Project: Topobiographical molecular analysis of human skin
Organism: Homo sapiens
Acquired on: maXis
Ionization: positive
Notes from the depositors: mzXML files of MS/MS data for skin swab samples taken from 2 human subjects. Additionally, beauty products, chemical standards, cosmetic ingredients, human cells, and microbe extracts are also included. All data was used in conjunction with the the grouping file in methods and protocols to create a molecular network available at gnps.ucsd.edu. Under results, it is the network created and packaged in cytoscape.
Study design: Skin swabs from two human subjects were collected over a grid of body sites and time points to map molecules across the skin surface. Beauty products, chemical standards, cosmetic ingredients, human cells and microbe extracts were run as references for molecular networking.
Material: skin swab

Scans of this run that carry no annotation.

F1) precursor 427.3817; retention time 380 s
strong (>30%): 324.325
medium (5-30%): 325.328
weak (<5%): 326.332

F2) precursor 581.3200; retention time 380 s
strong (>30%): 579.380 579.314 506.223 417.230 414.269 365.147 301.142 227.027 177.114 163.149 147.111 133.084 125.094 105.080

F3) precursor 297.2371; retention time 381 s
strong (>30%): 279.230 169.122
medium (5-30%): 280.233 261.220 257.247 251.236 209.154 170.124 153.127 139.110 127.111 123.116 109.102 95.085

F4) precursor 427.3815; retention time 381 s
strong (>30%): 325.329 324.325

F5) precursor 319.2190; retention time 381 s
strong (>30%): 319.224
medium (5-30%): 308.666 303.193 265.251 250.138 235.108 222.153 188.039 155.085 153.024 129.021 109.062 105.069 97.100

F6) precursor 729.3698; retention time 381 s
strong (>30%): 727.458 470.357 469.351
medium (5-30%): 726.446 697.405 695.433 415.237 400.253 379.151 227.127 213.106 205.120 177.135 163.077

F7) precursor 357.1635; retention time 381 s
strong (>30%): 163.074
medium (5-30%): 355.284 235.087 178.098 177.090 119.050 105.034 91.052
weak (<5%): 343.256 280.236 251.092 217.202 171.106 152.116

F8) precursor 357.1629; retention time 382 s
strong (>30%): 177.092 163.075 105.032
medium (5-30%): 319.228 251.230 164.080 119.049
weak (<5%): 279.145 255.162 233.237 189.149 128.063 123.042 91.053

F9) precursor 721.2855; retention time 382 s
strong (>30%): 379.149 365.134
medium (5-30%): 719.473 706.486 705.490 705.429 701.470 381.168 380.154 366.140 196.099 183.116 177.121 149.095

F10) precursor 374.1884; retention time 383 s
strong (>30%): 177.090 163.074 119.048
medium (5-30%): 355.178 354.321 342.752 319.265 181.008 178.093 164.079 145.104 105.033 95.046 91.055

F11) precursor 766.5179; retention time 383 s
strong (>30%): 763.429 751.520 749.499 745.500 710.477 649.358 437.306 411.715 407.273 264.097 247.205 137.097 136.089 118.076

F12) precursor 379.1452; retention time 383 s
strong (>30%): 377.308 377.232 372.205 365.291 341.227 337.103 295.214 226.099 213.924 177.108 173.135 124.063 120.052 105.067

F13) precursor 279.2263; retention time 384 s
strong (>30%): 279.230 153.127 149.022
medium (5-30%): 261.221 251.236 243.213 233.224 209.151 173.128 153.095 150.025 135.116 121.027 109.098

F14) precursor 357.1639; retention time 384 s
strong (>30%): 163.074
medium (5-30%): 339.341 338.339 279.230 177.092 119.049 105.032
weak (<5%): 355.278 338.704 319.222 251.243 238.184 178.093 143.109

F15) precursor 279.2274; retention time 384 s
strong (>30%): 279.230 153.126 149.022
medium (5-30%): 277.196 262.224 261.221 251.235 243.211 233.226 137.095 135.115 121.100 109.100 95.085

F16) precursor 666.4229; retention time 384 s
strong (>30%): 666.433 184.073
medium (5-30%): 124.999
weak (<5%): 366.136 186.075 185.075

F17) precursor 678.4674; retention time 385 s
strong (>30%): 661.451 379.150 366.138 365.134 337.101
medium (5-30%): 675.420 662.454 521.319 380.151 335.256 319.222 291.232 247.204 149.061

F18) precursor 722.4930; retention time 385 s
strong (>30%): 722.504 379.150 365.133 184.073
medium (5-30%): 705.480 579.333 451.345 397.246 366.142 247.209 227.129 156.072 133.088 124.999

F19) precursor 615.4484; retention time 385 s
strong (>30%): 319.222
medium (5-30%): 613.338 597.414 379.153 337.101 335.256 321.148 320.227 247.203 244.205 177.119 137.134 120.089 119.048

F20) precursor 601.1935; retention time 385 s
strong (>30%): 423.365 422.360 365.136
medium (5-30%): 584.416 441.378 440.376 424.324 366.137 261.109 245.138 243.156 150.066 105.070 102.063

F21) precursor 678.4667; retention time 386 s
strong (>30%): 365.134 337.104
medium (5-30%): 661.453 643.462 380.151 379.148 366.140 338.108 291.241 163.076 121.065
weak (<5%): 676.476 184.071 105.039

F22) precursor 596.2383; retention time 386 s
strong (>30%): 509.266 341.100 243.124 209.127 193.085 163.074 149.059 105.032
medium (5-30%): 593.356 561.370 369.144 320.223 293.206 150.064

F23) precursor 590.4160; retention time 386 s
strong (>30%): 574.403 573.396
medium (5-30%): 575.400 529.374 447.252 407.290 366.145 335.258 291.231 248.212 247.210 219.125 177.113 133.087

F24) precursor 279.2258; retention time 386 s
strong (>30%): 149.023
medium (5-30%): 279.230 259.247 243.209 237.143 205.124 176.965 163.114 153.129 142.096 129.091 121.043 119.085 97.100

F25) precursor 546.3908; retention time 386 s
strong (>30%): 546.398 530.376 529.372
medium (5-30%): 531.377 468.323 467.315 404.234 403.230 291.230 217.138 209.117 177.115 165.093 121.065

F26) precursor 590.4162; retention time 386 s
strong (>30%): 590.425 573.400
medium (5-30%): 574.407 447.261 317.249 291.232 177.112 133.085
weak (<5%): 576.408 336.264 279.165 131.068 121.064 107.086

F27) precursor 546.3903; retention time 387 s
strong (>30%): 529.370
medium (5-30%): 531.378 530.377 507.362 451.313 404.235 403.232 338.113 335.259 315.176 201.125 177.112 133.085 121.062

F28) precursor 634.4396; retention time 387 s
strong (>30%): 618.423 617.425 472.360 454.348 337.102 157.099
medium (5-30%): 631.356 597.339 565.392 491.289 473.370 338.110 279.155 199.126

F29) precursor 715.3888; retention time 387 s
strong (>30%): 456.376 455.371
medium (5-30%): 715.378 713.441 703.984 697.460 681.449 679.385 527.322 457.380 427.204 413.205 313.275 109.097

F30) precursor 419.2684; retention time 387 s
strong (>30%): 163.074 105.031
medium (5-30%): 405.254 386.255 331.694 279.191 221.120 165.080 164.077 139.117 124.992 115.073 106.069 106.034

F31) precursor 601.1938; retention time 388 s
strong (>30%): 593.917 422.360 365.136 261.111 233.077 163.075
medium (5-30%): 599.350 597.889 320.221 227.131 151.108 141.066 119.083 105.032

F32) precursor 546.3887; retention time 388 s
strong (>30%): 529.372
medium (5-30%): 531.379 530.376 469.324 451.316 403.227 335.254 247.203 227.127 193.117 177.112 163.144 133.084 121.065

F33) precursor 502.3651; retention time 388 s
strong (>30%): 485.347 407.334 359.208
medium (5-30%): 486.349 426.305 424.364 335.254 291.232 239.149 221.137 177.113 134.090 133.086 121.066

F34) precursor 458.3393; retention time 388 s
strong (>30%): 441.318 316.182 315.179
medium (5-30%): 458.342 443.323 442.326 439.300 421.305 291.231 209.117 165.089 134.092 133.084 121.065

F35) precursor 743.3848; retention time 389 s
strong (>30%): 484.371 483.369
medium (5-30%): 485.373 125.095
weak (<5%): 740.475 729.545 486.377 313.278 97.101

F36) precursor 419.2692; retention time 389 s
strong (>30%): 419.272 163.074 105.033
medium (5-30%): 417.301 417.256 410.204 353.199 336.195 309.085 239.144 191.137 178.112 164.085 133.088

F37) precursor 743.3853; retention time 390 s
strong (>30%): 483.367
medium (5-30%): 485.372 484.370 125.096
weak (<5%): 725.374 313.271 97.100

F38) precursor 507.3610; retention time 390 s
strong (>30%): 507.366 499.357 498.854
medium (5-30%): 505.310 501.832 501.339 498.350 497.849 491.293 415.269 254.144 199.124 177.110 133.086

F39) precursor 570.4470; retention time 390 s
strong (>30%): 570.454 553.431
medium (5-30%): 568.439 568.344 567.384 554.434 491.177 465.381 371.231 191.186 172.104 141.092 133.084 107.085

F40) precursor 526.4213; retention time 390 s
strong (>30%): 526.429 510.405 509.403 508.371 507.371 327.196 245.139 227.129
medium (5-30%): 524.414 338.276 337.273 228.131 177.110 93.070

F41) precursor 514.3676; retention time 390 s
strong (>30%): 514.374 505.861 497.347
medium (5-30%): 512.321 511.346 508.839 508.336 506.866 506.365 493.352 417.232 415.266 227.129 133.085

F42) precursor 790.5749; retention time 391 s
strong (>30%): 788.360 774.568 773.555 772.486 754.886 592.362 519.328 495.004 471.255 320.083 227.134 177.104 134.090 133.087

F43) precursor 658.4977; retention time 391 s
strong (>30%): 656.494 655.419 642.486 641.477 640.429 639.427 621.407 469.312 451.315 397.246 365.136 309.189 243.091 133.084

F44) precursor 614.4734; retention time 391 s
strong (>30%): 614.481 597.458
medium (5-30%): 612.471 611.442 598.455 593.354 337.096 327.197 223.149 155.142 133.086 123.117 121.100 119.087

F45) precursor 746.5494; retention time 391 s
strong (>30%): 746.560 483.367
medium (5-30%): 730.534 729.530 559.315 484.371 245.137 133.084 125.094
weak (<5%): 744.429 423.236 342.200 274.135 107.087

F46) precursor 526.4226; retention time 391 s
strong (>30%): 526.429 509.404 327.201 245.137
medium (5-30%): 510.400 507.377 353.270 338.272 263.239 227.122 221.137 177.110 133.084 125.097

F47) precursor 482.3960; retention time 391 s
strong (>30%): 482.403 466.378 465.377 283.175 177.112
medium (5-30%): 479.334 463.362 424.324 408.277 353.214 309.081 175.144 133.083 119.087

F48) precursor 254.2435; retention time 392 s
strong (>30%): 254.247 237.221 219.210
medium (5-30%): 252.165 238.223 220.210 195.211 156.133 153.127 149.131 123.114 121.102 114.088 111.115

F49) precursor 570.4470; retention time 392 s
strong (>30%): 570.456 553.430
medium (5-30%): 568.438 567.341 554.426 553.374 538.837 371.228 291.272 283.170 265.169 177.112 149.059 133.084

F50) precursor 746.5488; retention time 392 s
strong (>30%): 744.540 744.473 730.517 729.543 586.307 484.369 483.363 428.160 337.102 227.125 221.137 185.085 171.103 121.100

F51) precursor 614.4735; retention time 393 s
strong (>30%): 614.482 597.456
medium (5-30%): 612.466 598.461 353.222 338.108 337.105 301.180 271.258 227.153 221.143 183.210 177.111 133.085

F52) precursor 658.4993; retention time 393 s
strong (>30%): 642.486 641.483 482.381
medium (5-30%): 656.490 639.421 500.390 451.312 371.233 236.124 225.123 221.137 177.112 133.084 121.097

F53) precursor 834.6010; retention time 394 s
strong (>30%): 832.581 832.536 819.594 817.580 783.582 691.435 595.668 463.305 428.161 427.147 239.133 224.118 171.104 133.087

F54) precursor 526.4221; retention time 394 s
strong (>30%): 526.428 510.407 509.401 337.274 327.204 133.086
medium (5-30%): 524.413 509.343 508.364 507.366 494.315 263.227 245.139 227.129

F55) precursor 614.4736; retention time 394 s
strong (>30%): 614.482
medium (5-30%): 598.457 597.457 337.102 221.141 177.110 133.086
weak (<5%): 611.399 599.463 579.418 577.377 509.399 271.264 233.073

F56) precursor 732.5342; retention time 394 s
strong (>30%): 715.518 133.085
medium (5-30%): 730.536 730.458 729.532 716.526 547.341 365.130 309.187 265.162 221.138 183.210 177.111 119.084

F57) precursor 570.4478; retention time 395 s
strong (>30%): 553.429
medium (5-30%): 568.440 555.430 554.435 377.324 372.225 371.227 315.286 271.262 243.146 221.136 199.129 177.110 133.085

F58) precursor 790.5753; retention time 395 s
strong (>30%): 790.587
medium (5-30%): 775.576 774.571 773.558 133.085
weak (<5%): 788.458 786.501 479.251 447.272 407.213 309.185 221.137 207.134 168.105

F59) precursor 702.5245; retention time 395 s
strong (>30%): 702.535
medium (5-30%): 686.509 685.507 365.136 105.032
weak (<5%): 700.519 503.304 343.153 309.184 265.164 227.126 177.115 163.079 133.085

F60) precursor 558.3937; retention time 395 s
strong (>30%): 558.401
medium (5-30%): 556.439 552.865 550.891 550.391 549.889 525.373 507.365 458.789 245.137 227.125 163.073 133.084 105.033

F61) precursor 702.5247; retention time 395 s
strong (>30%): 686.517 685.509 365.134
medium (5-30%): 687.509 606.426 605.425 504.315 503.306 343.149 315.288 271.264 177.110 163.075 133.084

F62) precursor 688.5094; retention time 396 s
strong (>30%): 688.519
medium (5-30%): 686.510 685.506 673.497 672.492 671.488 265.167 177.111 133.086
weak (<5%): 503.311 354.214 301.268 257.247 221.136

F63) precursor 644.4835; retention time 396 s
strong (>30%): 644.492 627.467
medium (5-30%): 641.485 628.467 365.134 257.242 221.136 177.111 133.086
weak (<5%): 642.446 459.282 309.190 301.269 271.263

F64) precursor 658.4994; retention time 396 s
strong (>30%): 658.508
medium (5-30%): 642.490 641.482 561.396 133.086
weak (<5%): 640.414 469.319 459.277 365.142 315.290 283.265 265.163 221.139 177.110

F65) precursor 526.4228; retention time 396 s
strong (>30%): 526.430 509.404 327.199 177.112 133.086
medium (5-30%): 523.374 511.408 510.406 507.366 328.204 315.288 271.259 227.131 221.138

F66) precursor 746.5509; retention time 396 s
strong (>30%): 746.561
medium (5-30%): 729.535 177.113 133.084
weak (<5%): 730.539 729.428 649.440 615.296 483.356 433.292 371.220 309.189 265.165 125.095

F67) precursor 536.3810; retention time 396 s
strong (>30%): 536.389 527.876
medium (5-30%): 533.365 532.387 530.354 529.377 528.879 528.378 437.271 436.769 261.110 205.120 133.085 131.068

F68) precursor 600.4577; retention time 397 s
strong (>30%): 583.441 133.086
medium (5-30%): 597.456 585.443 584.442 415.253 365.133 341.303 301.273 265.164 261.107 257.247 221.137 177.110

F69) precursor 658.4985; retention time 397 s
strong (>30%): 642.481 641.484 459.277
medium (5-30%): 656.486 643.487 561.402 469.345 353.213 315.289 243.151 221.134 183.208 177.111 133.084

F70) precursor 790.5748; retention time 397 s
strong (>30%): 773.558 693.477 591.355 133.085
medium (5-30%): 774.559 751.503 694.488 389.263 353.216 309.192 293.212 228.127 205.124 177.107

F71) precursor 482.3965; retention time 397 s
strong (>30%): 482.403 466.378 465.377 283.174 133.084
medium (5-30%): 431.317 384.237 309.203 271.264 223.149 221.139 199.125 178.112 177.111

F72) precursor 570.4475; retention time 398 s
strong (>30%): 554.433 553.429
medium (5-30%): 555.436 371.227 315.287 271.261 265.162 221.137 177.111 133.085
weak (<5%): 372.232 353.213 327.202 309.189

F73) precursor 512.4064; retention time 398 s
strong (>30%): 496.390 495.387
medium (5-30%): 497.392 327.200 301.272 265.161 257.246 221.138 199.122 177.112 169.192 133.085
weak (<5%): 407.336 384.232

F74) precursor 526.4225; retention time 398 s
strong (>30%): 526.430 509.403
medium (5-30%): 511.411 510.406 507.363 328.203 327.200 315.285 283.175 245.135 227.127 221.138 177.111 133.085

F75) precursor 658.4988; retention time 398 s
strong (>30%): 642.480 641.481
medium (5-30%): 643.487 460.283 459.279 365.128 309.190 265.161 221.137 183.211 177.112 175.095 133.085 117.090

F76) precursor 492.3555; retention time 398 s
strong (>30%): 492.361 486.327 484.351 483.849
medium (5-30%): 490.317 489.361 489.317 486.830 484.854 395.224 392.750 384.734 384.230 133.085

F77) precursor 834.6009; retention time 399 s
strong (>30%): 818.590 817.585 737.503 133.086
medium (5-30%): 831.478 819.586 657.362 635.382 353.214 315.287 309.189 221.130 183.103 161.119

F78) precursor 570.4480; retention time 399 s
strong (>30%): 570.455 553.429
medium (5-30%): 555.435 554.433 371.228 221.138 177.112 133.086
weak (<5%): 372.233 315.285 283.175 271.261 265.167 183.210

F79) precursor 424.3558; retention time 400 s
strong (>30%): 407.335 239.147 133.084
medium (5-30%): 409.347 408.337 257.246 240.150 177.111 169.195
weak (<5%): 424.358 363.306 318.190 213.218 134.091

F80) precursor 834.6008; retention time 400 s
strong (>30%): 834.613
medium (5-30%): 817.586
weak (<5%): 832.453 831.473 830.515 819.609 818.588 635.384 353.208 321.226 221.139 177.110 171.114 133.086

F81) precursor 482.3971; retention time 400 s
strong (>30%): 466.381 465.378 283.174
medium (5-30%): 482.403 467.385 284.178 271.263 265.166 227.235 221.139 195.120 183.209 177.112 133.085

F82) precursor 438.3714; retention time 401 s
strong (>30%): 421.352 239.148
medium (5-30%): 438.376 423.357 422.352 240.149 227.242 221.135 183.210 177.112 133.086 124.078
weak (<5%): 155.099 131.086

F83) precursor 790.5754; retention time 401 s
strong (>30%): 790.587
medium (5-30%): 773.560
weak (<5%): 787.483 775.558 774.561 591.363 485.296 406.255 365.135 315.288 271.261 265.164 177.112 133.086

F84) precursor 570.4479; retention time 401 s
strong (>30%): 554.433 553.429 371.228
medium (5-30%): 555.435 372.232 315.290 309.188 283.174 271.261 265.162 221.137 183.211 177.111 133.085

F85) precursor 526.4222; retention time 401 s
strong (>30%): 526.430 509.403 327.201
medium (5-30%): 511.410 510.406 509.354 507.364 328.203 315.287 309.185 271.262 221.135 177.111 133.086

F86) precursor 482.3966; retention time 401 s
strong (>30%): 465.377 283.175
medium (5-30%): 466.381 315.287 284.175 271.262 221.136 183.208 177.113 133.086
weak (<5%): 467.384 377.324 285.175 141.161

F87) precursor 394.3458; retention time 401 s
strong (>30%): 377.325 195.122
medium (5-30%): 378.330 196.126 177.110 159.117 151.094 133.086 129.068 121.098 111.114 109.098 107.084
weak (<5%): 178.113

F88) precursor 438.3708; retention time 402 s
strong (>30%): 422.353 421.350 239.148
medium (5-30%): 423.352 417.741 315.289 271.264 240.150 221.139 195.120 178.117 177.112 151.096 133.084

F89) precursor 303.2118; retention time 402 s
strong (>30%): 145.086
medium (5-30%): 201.147 146.088 90.028
weak (<5%): 267.149 174.081 147.090

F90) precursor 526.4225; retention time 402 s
strong (>30%): 526.430 510.406 509.405 327.199
medium (5-30%): 511.409 451.318 328.206 315.286 309.190 271.263 221.137 177.112 133.086
weak (<5%): 141.164

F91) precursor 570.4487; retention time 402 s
strong (>30%): 570.455 553.431 371.226
medium (5-30%): 554.432 372.228 315.289 183.210 177.111 133.085
weak (<5%): 555.438 531.364 271.261 227.235 221.135
